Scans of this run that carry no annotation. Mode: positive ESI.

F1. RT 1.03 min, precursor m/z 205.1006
<mass>188.0698 146.0572 188.1281 143.0697 189.0766 102.0539 170.1152 118.0647 117.0561 115.0539 128.9736 153.0935 159.0906 169.0868 171.1223 186.9536 105.0704 109.0978 142.0626 143.9957 144.0796 160.0940</mass>
<height>1.00 0.31 0.31 0.30 0.28 0.24 0.19 0.10 0.09 0.08 0.08 0.07 0.07 0.07 0.07 0.07 0.07 0.07 0.07 0.07 0.07 0.07</height>

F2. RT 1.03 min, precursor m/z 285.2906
<mass>243.2334 103.0761 149.1330 247.2423 125.1037 115.0729 139.1110 283.1595 110.0739 181.1559 282.0966 135.1178 126.0952 227.9721 173.1543 195.1769 268.2556 121.0980 123.1195 225.2158 243.0394 244.2371</mass>
<height>1.00 0.58 0.47 0.46 0.45 0.42 0.42 0.42 0.37 0.36 0.36 0.30 0.29 0.29 0.28 0.28 0.28 0.26 0.26 0.26 0.26 0.26</height>

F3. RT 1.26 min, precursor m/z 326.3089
<mass>285.2776 286.2837 303.2870 304.2905 267.2693 268.2731 250.2634 195.1826 155.1818 187.1737 233.2073 237.2261 283.1564 173.1535 247.2419 287.2684 298.7342 109.1000 121.1047 306.9059 201.1901 309.2649</mass>
<height>1.00 0.28 0.20 0.16 0.13 0.11 0.11 0.09 0.08 0.08 0.08 0.08 0.08 0.08 0.08 0.08 0.08 0.07 0.07 0.07 0.07 0.07</height>

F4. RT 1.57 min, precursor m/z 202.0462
<mass>202.0434 175.0307 120.9493 176.9676 117.0886 162.0055 92.0498 131.0605 136.9716 145.9274 169.0946 91.0530 119.0827 190.1408 195.1186 177.0029 200.1044 200.2011 96.9586 129.1272 137.0973 143.0644</mass>
<height>1.00 0.11 0.06 0.06 0.06 0.06 0.06 0.06 0.06 0.06 0.06 0.05 0.05 0.05 0.05 0.05 0.05 0.05 0.05 0.05 0.05 0.05</height>

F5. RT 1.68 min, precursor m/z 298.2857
<mass>257.2473 275.2581 239.2362 258.2533 109.1035 276.2558 138.1439 145.1192 131.1058 281.2524 107.0804 139.1066 201.1802 237.1218 255.1252 96.0894 221.0847 97.0998 153.1255 215.1959 125.1304 165.1626</mass>
<height>1.00 0.39 0.30 0.19 0.15 0.12 0.09 0.08 0.08 0.07 0.07 0.07 0.07 0.07 0.07 0.06 0.06 0.06 0.06 0.06 0.06 0.06</height>

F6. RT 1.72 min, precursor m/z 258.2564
<mass>103.0741 117.0918 163.1482 219.2063 125.0962 174.9354 149.1333 223.0670 140.0533 163.0738 187.1644 212.1373 132.1038 156.1400 196.9141 218.9792 113.1341 129.1250 168.1549 195.2104 97.0135 111.1131</mass>
<height>1.00 0.53 0.37 0.37 0.28 0.27 0.26 0.26 0.25 0.25 0.25 0.25 0.24 0.24 0.24 0.24 0.23 0.23 0.23 0.23 0.22 0.22</height>

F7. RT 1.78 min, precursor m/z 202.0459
<mass>202.0429 175.0363 162.0092 131.0602 104.0472 153.0272 146.0146 169.0817 114.9731 167.0636 155.1075 172.0574 182.0858 137.0974 145.9299 115.9756</mass>
<height>1.00 0.20 0.12 0.09 0.08 0.06 0.06 0.06 0.05 0.05 0.05 0.05 0.05 0.05 0.05 0.03</height>

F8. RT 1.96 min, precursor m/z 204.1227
<mass>202.0422 131.0605 159.0897 118.0567 158.1207 189.1144 143.1050 187.1075 176.0285 181.9599 157.0674 96.0876 132.0683 116.0499 176.9926 177.1170 158.0668 175.0275 104.0466</mass>
<height>1.00 0.22 0.10 0.09 0.09 0.09 0.09 0.09 0.08 0.08 0.08 0.08 0.08 0.07 0.07 0.07 0.07 0.06 0.05</height>

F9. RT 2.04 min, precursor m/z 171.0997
<mass>171.0988 141.0554 135.0797 153.0940 125.0992 88.9820 110.1053 133.0470 140.9536 110.9770 132.0034 154.0867 169.0844 109.0647 128.9489 113.9625 152.9535 169.0484</mass>
<height>1.00 0.10 0.07 0.07 0.06 0.06 0.06 0.06 0.06 0.06 0.06 0.06 0.06 0.06 0.06 0.05 0.05 0.05</height>

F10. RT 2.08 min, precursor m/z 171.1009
<mass>171.0997 141.0538 169.0493 109.0294 166.0706 148.0187 169.0844 112.0477 130.0054 142.0592 155.1082 151.0416</mass>
<height>1.00 0.16 0.14 0.12 0.09 0.09 0.06 0.06 0.06 0.06 0.06 0.04</height>

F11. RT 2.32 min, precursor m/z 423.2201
<mass>423.2209 313.2143 415.2056 421.3658 238.1272 199.0766 269.0544 386.2642 209.0732 405.2235 331.0977 297.2001 332.1441 421.1591 291.0825 331.2117 385.2411 407.2310 225.1444 226.0881 241.1409 293.1320</mass>
<height>1.00 0.12 0.12 0.11 0.10 0.10 0.10 0.10 0.09 0.09 0.09 0.08 0.08 0.08 0.08 0.08 0.08 0.08 0.08 0.08 0.08 0.08</height>

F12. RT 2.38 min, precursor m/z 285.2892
<mass>283.1527 243.2338 265.2491 103.0753 267.1589 283.1192 95.0865 109.1050 111.0775 121.0392 267.1143 120.0872 153.0518 117.0908 181.0812 198.1212 213.1886 242.0379 265.1391 97.9892 111.1164 181.1053</mass>
<height>1.00 0.43 0.37 0.35 0.28 0.28 0.23 0.22 0.22 0.21 0.21 0.20 0.20 0.19 0.19 0.19 0.19 0.19 0.19 0.18 0.18 0.18</height>

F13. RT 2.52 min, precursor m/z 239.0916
<mass>239.0892 223.2007 120.0844 105.0698 198.9673 165.0908 222.1564 95.0846 112.0477 141.0716 152.1186 191.0660 191.1045 206.2056 153.0273 161.0617 194.9689 217.0389 221.1293 169.0793 192.0996 143.1026</mass>
<height>1.00 0.08 0.08 0.07 0.06 0.06 0.06 0.05 0.05 0.05 0.05 0.05 0.05 0.05 0.04 0.04 0.04 0.04 0.04 0.04 0.04 0.04</height>

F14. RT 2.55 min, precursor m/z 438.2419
<mass>438.2433 436.2401 417.1649 279.0631 341.0588 402.0881 237.9985 167.0688 308.1396 337.2071 144.0651 225.1326 261.0342 266.1697 313.1722 395.1061 414.1411 186.0591 217.0331 236.9966 239.0886 252.9770</mass>
<height>1.00 0.62 0.47 0.45 0.45 0.45 0.42 0.38 0.38 0.38 0.36 0.36 0.36 0.36 0.36 0.36 0.36 0.35 0.35 0.35 0.35 0.35</height>

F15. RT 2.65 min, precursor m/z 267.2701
<mass>249.1123 250.1142 115.0528 128.0603 265.1387 129.0715 99.0424 144.0581 141.0681 159.0816 142.0769 187.0771 189.0929 145.0666 219.0993 145.0331 217.0861 218.0916 103.0546 265.1045 256.0694 186.0563</mass>
<height>1.00 0.32 0.21 0.18 0.18 0.13 0.11 0.10 0.09 0.09 0.09 0.08 0.08 0.07 0.07 0.07 0.07 0.07 0.07 0.07 0.06 0.06</height>

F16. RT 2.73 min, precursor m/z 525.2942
<mass>267.1532 265.1423 181.0479 219.1038 372.2295 153.9656 514.2004 239.0914 281.1358 356.2259 429.2873 154.0562 155.0753 189.0893 295.0822 337.1557 131.0843 159.0769 171.0678 283.1505 327.1446 409.1992</mass>
<height>1.00 0.89 0.72 0.66 0.53 0.47 0.47 0.45 0.45 0.45 0.45 0.43 0.43 0.43 0.43 0.43 0.42 0.42 0.42 0.42 0.42 0.42</height>

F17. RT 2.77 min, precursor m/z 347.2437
<mass>185.1144 137.0591 163.0747 186.1164 253.0810 198.8240 217.1529 207.0742 325.0764 164.0767 221.0344 284.2579 306.1294 311.1380 94.0393 100.0505 113.0727 115.0547 122.0626 149.0615 203.0202 240.1747</mass>
<height>1.00 0.12 0.10 0.06 0.05 0.05 0.05 0.05 0.05 0.05 0.05 0.05 0.05 0.05 0.04 0.04 0.04 0.04 0.04 0.04 0.04 0.04</height>

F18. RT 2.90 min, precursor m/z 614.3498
<mass>614.3459 303.0867 304.0894 432.1363 219.0351 151.0415 153.0157 271.1489 414.1269 117.0349 145.0498 177.0526 154.0248 325.2092 348.1446 612.5295 250.1074 271.9909 285.1235 345.1204 358.1837 532.6947</mass>
<height>1.00 0.56 0.22 0.20 0.18 0.15 0.15 0.15 0.15 0.15 0.15 0.15 0.14 0.14 0.14 0.14 0.13 0.12 0.12 0.12 0.12 0.12</height>

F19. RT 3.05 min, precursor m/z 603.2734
<mass>415.1672 245.0671 227.0589 263.0783 416.1681 181.0561 511.1762 210.0526 171.0313 337.1045 452.8893 211.1711 135.1165 333.1736 404.1513 431.1511 267.1271 167.0609 174.0502 182.0374 223.1232 239.0975</mass>
<height>1.00 0.53 0.25 0.22 0.17 0.15 0.15 0.14 0.13 0.12 0.11 0.09 0.09 0.09 0.09 0.09 0.09 0.08 0.08 0.08 0.08 0.08</height>

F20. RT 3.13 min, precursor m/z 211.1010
<mass>149.0589 105.0335 150.0629 195.0979 167.1060 137.0997 147.1139 170.9638 209.0857 121.0981 163.1524 168.0389 123.0420 151.0649 155.9927 208.0883 103.0336 194.1479 100.0446 177.0929</mass>
<height>1.00 0.46 0.18 0.04 0.03 0.03 0.03 0.02 0.02 0.02 0.02 0.02 0.02 0.02 0.02 0.02 0.02 0.02 0.02 0.02</height>

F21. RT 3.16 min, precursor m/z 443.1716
<mass>233.0777 234.0812 393.6764 269.2109 133.0854 146.0235 151.1026 230.1176 110.0739 166.0961 435.2686 223.1252 287.1379 428.7478 197.1177 231.1139 389.1060 404.2034 107.0825 137.0624 235.0928 321.0456</mass>
<height>1.00 0.35 0.12 0.12 0.11 0.10 0.10 0.10 0.09 0.09 0.09 0.08 0.08 0.08 0.08 0.08 0.08 0.08 0.07 0.07 0.07 0.07</height>

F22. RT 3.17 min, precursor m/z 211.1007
<mass>149.0592 105.0339 150.0623 149.0937 133.0996 195.0991 143.9989 168.0698 167.1020 175.1272 109.1082 111.0439 123.1192 129.0775 151.0669 164.1213 189.0895 139.0737 147.1114 106.0359 135.0818 153.0877</mass>
<height>1.00 0.30 0.17 0.05 0.04 0.03 0.03 0.03 0.02 0.02 0.02 0.02 0.02 0.02 0.02 0.02 0.02 0.02 0.02 0.02 0.02 0.02</height>

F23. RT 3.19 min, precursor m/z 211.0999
<mass>149.0598 105.0340 150.0633 106.0357 211.0961 147.0247 92.0003 95.0845 131.0866 146.0332 189.1343 191.1053 151.0806 152.0155 151.0621 111.0858 154.0569 128.0226 167.0121 175.1140 195.1047 209.1134</mass>
<height>1.00 0.60 0.20 0.07 0.05 0.04 0.04 0.04 0.04 0.04 0.04 0.04 0.04 0.04 0.04 0.03 0.03 0.03 0.03 0.03 0.03 0.03</height>

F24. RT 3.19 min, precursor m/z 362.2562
<mass>326.2328 251.1982 327.2357 308.2209 93.0699 163.0737 234.1938 233.1913 123.1205 215.1741 269.2161 309.2177 280.2263 137.0565 131.0797 344.2535 107.0846 109.1061 173.0837 321.1311 327.1553 343.1067</mass>
<height>1.00 0.75 0.30 0.30 0.25 0.16 0.15 0.15 0.14 0.13 0.13 0.13 0.12 0.11 0.09 0.09 0.09 0.09 0.09 0.08 0.08 0.08</height>

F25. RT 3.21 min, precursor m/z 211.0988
<mass>149.0594 105.0336 150.0626 106.0376 151.0674 191.1033 153.0885 107.0886 171.0729 133.1009 145.0246 188.1202 192.1115 105.0692 146.0619 191.0822 209.1598 123.0442 150.9632</mass>
<height>1.00 0.49 0.26 0.07 0.04 0.03 0.03 0.03 0.03 0.02 0.02 0.02 0.02 0.02 0.02 0.02 0.02 0.02 0.02</height>

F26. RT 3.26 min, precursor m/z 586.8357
<mass>586.8369 578.3282 584.8665 584.3595 181.0501 263.1391 349.1819 575.8397 584.3063 576.8593 181.0866 578.8275 487.1553 584.9335 567.3235 574.7220 579.3182 579.8160 274.1495 321.0886 393.2217 576.3398</mass>
<height>1.00 0.42 0.19 0.17 0.15 0.14 0.14 0.14 0.12 0.12 0.11 0.11 0.11 0.11 0.10 0.10 0.10 0.09 0.09 0.09 0.09 0.09</height>

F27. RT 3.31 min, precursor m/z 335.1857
<mass>99.0448 243.0549 320.2054 261.1720 289.1830 181.0570 251.1364 221.0581 311.1135 153.0541 196.0723 145.0641 191.1152 223.0698 232.0881 299.2496 305.1736 186.8000 223.1292 241.1122 315.1240 333.1739</mass>
<height>1.00 0.96 0.96 0.93 0.93 0.89 0.89 0.85 0.85 0.81 0.81 0.78 0.78 0.78 0.78 0.74 0.74 0.70 0.70 0.70 0.70 0.59</height>

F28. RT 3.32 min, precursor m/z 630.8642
<mass>630.8591 622.3497 628.3790 619.8800 620.3740 628.8738 133.0845 349.1837 199.0961 590.3453 622.8431 623.3525 393.2056 239.1467 596.1368 627.9774 273.1889 481.2665 526.2395 620.8781 461.1518 507.2864</mass>
<height>1.00 0.29 0.29 0.29 0.26 0.23 0.17 0.16 0.15 0.15 0.15 0.13 0.12 0.12 0.11 0.11 0.10 0.10 0.10 0.10 0.10 0.10</height>

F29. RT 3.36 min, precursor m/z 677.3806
<mass>675.3824 674.8815 137.0601 674.3738 666.3818 666.8683 111.0460 313.0885 352.1974 135.1050 327.1913 667.1473 252.1268 400.2798 123.0443 235.0977 249.0614 437.2328 135.0772 347.1918 357.2285 361.1283</mass>
<height>1.00 0.72 0.56 0.55 0.45 0.38 0.34 0.33 0.29 0.28 0.27 0.27 0.26 0.26 0.25 0.25 0.25 0.25 0.24 0.24 0.24 0.24</height>

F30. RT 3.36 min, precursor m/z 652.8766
<mass>652.8702 650.3961 650.8974 644.8647 641.8746 261.1311 645.3564 642.3825 287.1495 351.1750 379.1156 272.0695 602.0056 642.8967 651.3342 113.0643 639.9667 169.0817 425.2107 547.2517 642.0405 337.1900</mass>
<height>1.00 0.50 0.38 0.37 0.27 0.23 0.19 0.17 0.15 0.13 0.13 0.12 0.11 0.11 0.11 0.11 0.11 0.10 0.10 0.10 0.10 0.10</height>

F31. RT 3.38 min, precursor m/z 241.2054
<mass>241.2022 239.0889 239.1228 207.1352 200.0876 123.1148 161.1322 175.1431 196.0612 113.0574 121.0977 232.1336 219.0573 238.2222 239.2285 111.0412 140.1379 141.0880 197.1256 226.1149 107.0887 177.0532</mass>
<height>1.00 0.23 0.20 0.17 0.13 0.08 0.07 0.07 0.07 0.07 0.07 0.07 0.07 0.07 0.07 0.06 0.06 0.06 0.06 0.06 0.06 0.06</height>

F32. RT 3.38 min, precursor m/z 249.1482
<mass>249.1447 105.0391 231.0535 113.0579 190.0065 231.1411 232.0942 116.0626 154.9069 176.0832 128.9669 151.0341 202.0803 247.2417 126.0908 154.0347 229.1956 247.1256</mass>
<height>1.00 0.11 0.10 0.09 0.09 0.09 0.09 0.09 0.09 0.09 0.08 0.08 0.08 0.08 0.07 0.07 0.07 0.07</height>

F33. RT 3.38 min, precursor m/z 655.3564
<mass>655.3542 652.8708 653.3737 163.0559 644.3541 131.0683 651.9022 344.1289 283.1763 652.3445 109.0604 653.2575 283.0860 335.1799 630.3214 113.0600 528.1934 226.1149 158.1055 277.0042 646.2942 177.1143</mass>
<height>1.00 0.28 0.23 0.14 0.13 0.11 0.11 0.09 0.09 0.09 0.08 0.08 0.08 0.08 0.08 0.07 0.07 0.07 0.07 0.07 0.07 0.06</height>

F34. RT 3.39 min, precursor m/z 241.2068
<mass>241.2039 239.0892 163.0771 239.2375 201.1105 239.1302 223.1661 123.1170 223.0842 126.9563 140.1421 165.1337 139.1089 217.0563 209.1018 211.0325 164.0068 210.0977 215.0720 97.1055 107.0805 166.1679</mass>
<height>1.00 0.16 0.14 0.12 0.09 0.09 0.07 0.07 0.07 0.06 0.06 0.06 0.05 0.05 0.05 0.05 0.05 0.05 0.05 0.05 0.05 0.05</height>

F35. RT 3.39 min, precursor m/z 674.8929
<mass>674.8862 672.4049 672.9160 343.1021 181.0479 664.3903 666.3777 313.0872 331.1439 133.0855 667.3680 152.0425 169.0435 349.1898 393.2168 437.2356 151.0371 332.2019 481.2660 673.2318 507.2809 325.0941</mass>
<height>1.00 0.58 0.45 0.41 0.40 0.28 0.26 0.25 0.24 0.24 0.18 0.17 0.17 0.17 0.16 0.16 0.15 0.15 0.15 0.15 0.14 0.13</height>

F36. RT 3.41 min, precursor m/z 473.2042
<mass>473.1997 245.1360 408.2142 114.1003 199.1269 276.1939 303.0828 387.2373 120.0605 452.9781 134.0925 267.1498 300.9958 131.9529 185.1217 327.1927 115.0537 163.0330 177.1101 296.2190 298.1122 318.1539</mass>
<height>1.00 0.09 0.08 0.06 0.05 0.05 0.05 0.05 0.05 0.05 0.05 0.05 0.05 0.05 0.05 0.05 0.04 0.04 0.04 0.04 0.04 0.04</height>

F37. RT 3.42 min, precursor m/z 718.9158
<mass>718.9061 716.4287 716.9342 217.0985 155.0702 133.0850 652.5562 159.1169 336.1086 407.1625 164.0780 151.0759 331.1463 369.1860 715.3656 715.8443 716.3604 181.0490 344.1268 453.1981 591.3551 153.1131</mass>
<height>1.00 0.75 0.43 0.31 0.28 0.26 0.24 0.21 0.21 0.21 0.20 0.19 0.19 0.19 0.19 0.19 0.19 0.18 0.18 0.18 0.18 0.17</height>

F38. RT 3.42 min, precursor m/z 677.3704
<mass>313.0909 675.3782 674.8867 133.0836 314.0980 151.0402 674.3581 315.0933 335.1907 638.2291 181.0502 492.7805 656.3555 191.0987 285.1346 329.1504 576.9924 481.2664 287.1512 295.0376 508.2484 558.3249</mass>
<height>1.00 0.98 0.65 0.51 0.42 0.35 0.35 0.33 0.32 0.30 0.29 0.29 0.28 0.26 0.26 0.26 0.26 0.24 0.23 0.23 0.23 0.23</height>

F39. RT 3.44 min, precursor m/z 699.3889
<mass>696.8911 697.4012 697.2408 133.0843 689.3536 688.8905 375.2002 501.8057 343.1617 481.2591 286.0876 360.1483 391.0613 506.7838 155.0688 325.0907 438.3141 669.2694 415.0229 428.2167 653.2166 696.3672</mass>
<height>1.00 0.72 0.23 0.18 0.16 0.15 0.14 0.14 0.13 0.13 0.12 0.12 0.12 0.12 0.12 0.12 0.12 0.11 0.11 0.11 0.11 0.11</height>

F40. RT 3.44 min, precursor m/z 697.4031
<mass>697.4010 694.4196 694.9203 688.3748 695.4263 239.1518 389.1882 331.1698 393.2177 685.9073 349.1808 690.7024 435.2683 217.1001 658.3894 525.2840 437.2292 688.9100 335.0415 365.1592 367.2137 599.1987</mass>
<height>1.00 0.85 0.73 0.35 0.29 0.27 0.22 0.21 0.19 0.19 0.17 0.17 0.17 0.16 0.16 0.16 0.15 0.15 0.14 0.14 0.14 0.14</height>

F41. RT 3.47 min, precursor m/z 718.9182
<mass>718.9093 716.4404 133.0820 716.9315 525.2864 393.2087 710.3947 708.4315 710.8744 181.0455 155.0710 707.9121 437.2385 311.3056 343.1057 675.3881 114.0579 394.2091 569.3141 621.3389 677.3274 109.0272</mass>
<height>1.00 0.66 0.45 0.42 0.27 0.23 0.23 0.23 0.23 0.20 0.18 0.18 0.17 0.17 0.17 0.17 0.16 0.16 0.16 0.15 0.15 0.15</height>

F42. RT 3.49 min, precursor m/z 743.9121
<mass>743.9078 741.4282 740.9203 732.4017 741.9360 365.1367 732.9328 740.3755 696.2198 566.7471 195.1020 325.0981 742.3497 219.0674 441.2579 155.0579 229.1234 313.0908 335.1873 343.1288 372.1451 716.4034</mass>
<height>1.00 0.55 0.48 0.25 0.20 0.14 0.14 0.11 0.11 0.11 0.10 0.10 0.10 0.09 0.09 0.09 0.09 0.09 0.09 0.09 0.09 0.09</height>

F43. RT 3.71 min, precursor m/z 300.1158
<mass>257.2483 258.2465 300.1143 275.2581 225.0716 103.0746 211.0594 109.1005 271.0756 95.0864 195.1769 221.1261 140.0555 143.1042 158.1079 168.0827 239.2352 137.1299 177.0558 254.2019 263.2421 117.0908</mass>
<height>1.00 0.61 0.47 0.43 0.36 0.36 0.31 0.29 0.27 0.21 0.20 0.20 0.19 0.19 0.19 0.19 0.19 0.18 0.18 0.18 0.18 0.17</height>

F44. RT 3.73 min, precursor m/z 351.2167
<mass>351.2131 349.1965 349.1635 99.0449 275.1279 153.0935 249.1430 193.1215 116.9962 165.0217 197.1149 165.0907 269.1881 327.3352 107.0825 211.1312 291.1542 149.0979 235.1300 314.8666 337.1046</mass>
<height>1.00 0.22 0.07 0.06 0.06 0.05 0.05 0.05 0.05 0.05 0.05 0.05 0.05 0.05 0.05 0.05 0.05 0.04 0.04 0.04 0.04</height>

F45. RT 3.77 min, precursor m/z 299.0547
<mass>297.0549 299.0525 257.2458 158.9764 160.9731 255.0043 200.9845 297.1444 202.9838 239.2349 257.0103 201.9949 203.9839 204.9794 275.2614 109.0761 172.9889 279.1418 258.2469 184.9881 163.9712 102.0592</mass>
<height>1.00 0.87 0.21 0.18 0.14 0.12 0.09 0.09 0.08 0.07 0.06 0.05 0.05 0.05 0.04 0.04 0.04 0.04 0.04 0.04 0.03 0.03</height>

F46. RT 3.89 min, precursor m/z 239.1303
<mass>163.0752 105.0341 164.0797 149.1320 237.1036 218.1063 106.0363 121.0959 139.0755 160.1218 97.1016 110.1074 101.8845 111.1152 137.1323 221.2268 123.1149 160.0765 235.0020 182.9937 231.0898 165.0800</mass>
<height>1.00 0.47 0.14 0.13 0.10 0.07 0.07 0.07 0.07 0.07 0.06 0.06 0.06 0.06 0.06 0.06 0.06 0.06 0.06 0.05 0.05 0.04</height>

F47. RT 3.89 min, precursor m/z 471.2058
<mass>309.1495 310.1503 121.0609 137.0596 207.0772 235.0753 368.6899 163.0788 382.2111 437.3160 105.0707 129.0730 469.2614 213.0795 118.0739 134.1016 147.0468 255.1685 324.6860 160.0791 281.1492 131.0047</mass>
<height>1.00 0.40 0.15 0.12 0.12 0.12 0.11 0.10 0.10 0.09 0.09 0.09 0.09 0.09 0.08 0.08 0.08 0.08 0.08 0.08 0.08 0.08</height>

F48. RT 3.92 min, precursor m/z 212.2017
<mass>212.2005 117.0715 113.0622 135.1143 193.1216 95.0496 125.0905 195.1167 110.1053 149.0625 176.1524 155.1485 194.1369 105.0321 129.0550 135.1305 156.1443 195.1382 116.9661 143.9934 183.0933 139.0679</mass>
<height>1.00 0.10 0.09 0.09 0.08 0.08 0.08 0.08 0.07 0.07 0.07 0.07 0.07 0.06 0.06 0.06 0.06 0.06 0.06 0.06 0.06 0.06</height>

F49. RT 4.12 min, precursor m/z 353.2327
<mass>353.2289 351.2125 223.1337 333.2197 149.1368 196.0224 157.1022 261.2140 217.1736 260.0873 165.1061 177.0904 213.0128 288.0889 293.1785 121.0384 127.0751 159.9709 227.0607 239.9315 247.1825 281.1860</mass>
<height>1.00 0.24 0.10 0.08 0.07 0.07 0.06 0.06 0.06 0.06 0.06 0.06 0.06 0.06 0.06 0.06 0.06 0.06 0.06 0.06 0.06 0.06</height>

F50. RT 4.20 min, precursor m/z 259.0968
<mass>259.0937 257.2472 97.1035 103.0750 208.0853 137.0554 163.1523 125.0949 164.0857 187.1550 229.0812 111.1151 216.1433 199.1409 99.0725 104.0795 127.0750 131.1093 135.0818 194.1228 99.0072 169.0842</mass>
<height>1.00 0.34 0.14 0.14 0.10 0.09 0.09 0.09 0.09 0.09 0.08 0.08 0.08 0.08 0.07 0.07 0.07 0.07 0.07 0.07 0.07 0.07</height>

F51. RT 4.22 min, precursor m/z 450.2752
<mass>245.1376 415.2309 227.1276 397.2212 416.2312 246.1373 171.1046 228.1313 398.2286 227.0515 189.0549 433.2034 317.1955 306.1293 226.0848 248.1553 281.1290 179.1040 250.1166 117.0692 149.0954 246.1705</mass>
<height>1.00 0.63 0.58 0.19 0.18 0.16 0.15 0.13 0.08 0.08 0.08 0.08 0.07 0.07 0.06 0.06 0.06 0.06 0.06 0.06 0.06 0.06</height>

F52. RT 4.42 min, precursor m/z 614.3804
<mass>255.2302 273.2370 124.0824 256.2361 133.0865 163.0604 166.0961 365.4065 146.0956 111.1131 177.1750 243.1480 596.3506 305.0105 331.8687 579.6942 91.0531 135.1096 317.1745 541.2823 149.1319 219.1171</mass>
<height>1.00 0.25 0.22 0.18 0.15 0.15 0.12 0.11 0.11 0.10 0.10 0.10 0.10 0.10 0.10 0.10 0.09 0.09 0.09 0.09 0.09 0.09</height>

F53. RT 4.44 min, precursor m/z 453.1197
<mass>453.1181 438.0920 451.2695 423.0754 286.1617 211.1307 261.1495 198.1490 217.1647 442.1729 159.1170 393.1638 418.2128 425.6822 227.1295 286.3467 265.1504 318.2733 433.2649</mass>
<height>1.00 0.21 0.17 0.13 0.08 0.07 0.07 0.07 0.07 0.07 0.06 0.06 0.06 0.06 0.06 0.06 0.05 0.05 0.04</height>

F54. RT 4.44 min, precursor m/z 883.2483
<mass>453.1146 423.0689 424.0692 883.2380 454.1151 455.1176 451.2704 439.0988 390.2441 487.7168 509.3024 405.1873 132.0854 157.1046 213.0968 215.1390 247.1593 262.1497 437.0830 454.2231 798.5886 227.1445</mass>
<height>1.00 0.70 0.32 0.28 0.19 0.10 0.09 0.09 0.08 0.07 0.07 0.07 0.06 0.06 0.06 0.06 0.06 0.06 0.06 0.06 0.06 0.06</height>

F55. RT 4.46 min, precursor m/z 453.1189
<mass>453.1140 438.0959 439.1014 197.0871 423.0725 237.2168 383.2301 392.7185 353.1556 406.1124 409.2435 282.1936 400.2361 139.0513 221.1438 141.1140 399.2265 424.0623 184.9785 185.0623 239.1376 270.0859</mass>
<height>1.00 0.14 0.07 0.07 0.07 0.06 0.06 0.06 0.06 0.06 0.06 0.06 0.06 0.06 0.06 0.05 0.05 0.05 0.05 0.05 0.05 0.05</height>

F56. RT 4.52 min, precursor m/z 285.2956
<mass>240.2328 241.2359 135.1159 95.0870 242.2323 123.1136 132.1083 185.0488 209.0817 91.0549 151.0781 224.1341 193.1877 249.1869 257.9977 97.1016 145.0928 226.2067 277.1663 107.0804 211.1307 215.1974</mass>
<height>1.00 0.40 0.20 0.20 0.14 0.12 0.12 0.12 0.12 0.11 0.11 0.11 0.11 0.11 0.11 0.10 0.10 0.10 0.10 0.10 0.10 0.10</height>

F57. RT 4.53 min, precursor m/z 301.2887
<mass>240.2321 301.2843 241.2342 258.2434</mass>
<height>1.00 0.23 0.20 0.02</height>

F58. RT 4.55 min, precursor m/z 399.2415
<mass>399.2390 313.0379 329.0701 343.0781 272.0695 339.0448 211.1323 267.0719 203.0684 255.0636 317.1052 280.0368 280.0667 294.0532 287.0551 359.0834 205.0564 235.1177 252.0921 123.0464 175.0431 183.1389</mass>
<height>1.00 0.69 0.54 0.51 0.46 0.45 0.43 0.41 0.40 0.38 0.38 0.37 0.37 0.31 0.30 0.30 0.29 0.29 0.29 0.27 0.27 0.26</height>

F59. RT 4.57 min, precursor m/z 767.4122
<mass>365.2768 366.2789 240.2312 307.2690 365.1282 126.0544 343.2946 365.1935 381.2320 400.2479 380.2583 393.0731 355.7307 361.8767 544.8496 426.2607 205.1561 221.1389 262.2146 310.6928 164.0780 168.1033</mass>
<height>1.00 0.37 0.20 0.10 0.09 0.08 0.07 0.06 0.06 0.05 0.05 0.05 0.05 0.05 0.05 0.05 0.04 0.04 0.04 0.04 0.04 0.04</height>

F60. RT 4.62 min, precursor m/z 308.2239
<mass>308.2226 275.2072 202.1008 273.2022 135.1143 306.1297 93.0732 125.0994 150.0999 190.1334 123.1193 134.0648 164.1495 279.1925 107.0825 227.1806 292.1696 306.1645 133.0607 137.1021 193.1630 215.1275</mass>
<height>1.00 0.09 0.09 0.09 0.08 0.08 0.08 0.08 0.08 0.08 0.07 0.07 0.07 0.07 0.07 0.07 0.07 0.07 0.07 0.07 0.07 0.07</height>

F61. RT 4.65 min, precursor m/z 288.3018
<mass>203.1393 106.0862 130.0620 210.1324 143.1001 210.2361 286.1449 109.0664 129.0730 147.0416 150.9828 187.1671 217.1911 257.0629 271.1850 113.0918 117.9529 174.0948 203.0628 245.0054 273.1791 286.2968</mass>
<height>1.00 0.96 0.96 0.96 0.92 0.92 0.92 0.88 0.83 0.83 0.83 0.83 0.83 0.83 0.83 0.79 0.79 0.79 0.79 0.79 0.79 0.75</height>

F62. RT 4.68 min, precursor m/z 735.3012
<mass>733.4329 365.0991 305.1145 335.2054 386.2326 585.5389 693.3058 394.2578 397.2465 458.2871 650.7343 362.1641 604.2465 393.1774 460.1618 475.2965 541.2635 622.2659 696.3978 195.1158 219.0467 234.1432</mass>
<height>1.00 0.92 0.64 0.59 0.59 0.59 0.59 0.56 0.56 0.56 0.56 0.54 0.54 0.51 0.51 0.51 0.51 0.51 0.51 0.49 0.49 0.49</height>

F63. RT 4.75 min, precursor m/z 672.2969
<mass>672.2921 670.2921 337.1079 120.0828 97.0662 149.0978 363.8989 411.1638 375.1211 455.2233 129.1045 168.1032 235.0840 562.9475 310.1777 157.1169 249.1490 293.1248 327.1227 375.2078 534.3105 581.2072</mass>
<height>1.00 0.09 0.07 0.05 0.05 0.05 0.05 0.05 0.05 0.05 0.04 0.04 0.04 0.04 0.04 0.04 0.04 0.04 0.04 0.04 0.04 0.04</height>

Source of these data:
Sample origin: Homo sapiens
Mass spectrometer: maXis
Preparation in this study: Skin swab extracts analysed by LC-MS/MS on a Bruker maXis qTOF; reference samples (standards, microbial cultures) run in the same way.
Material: skin swab
Title: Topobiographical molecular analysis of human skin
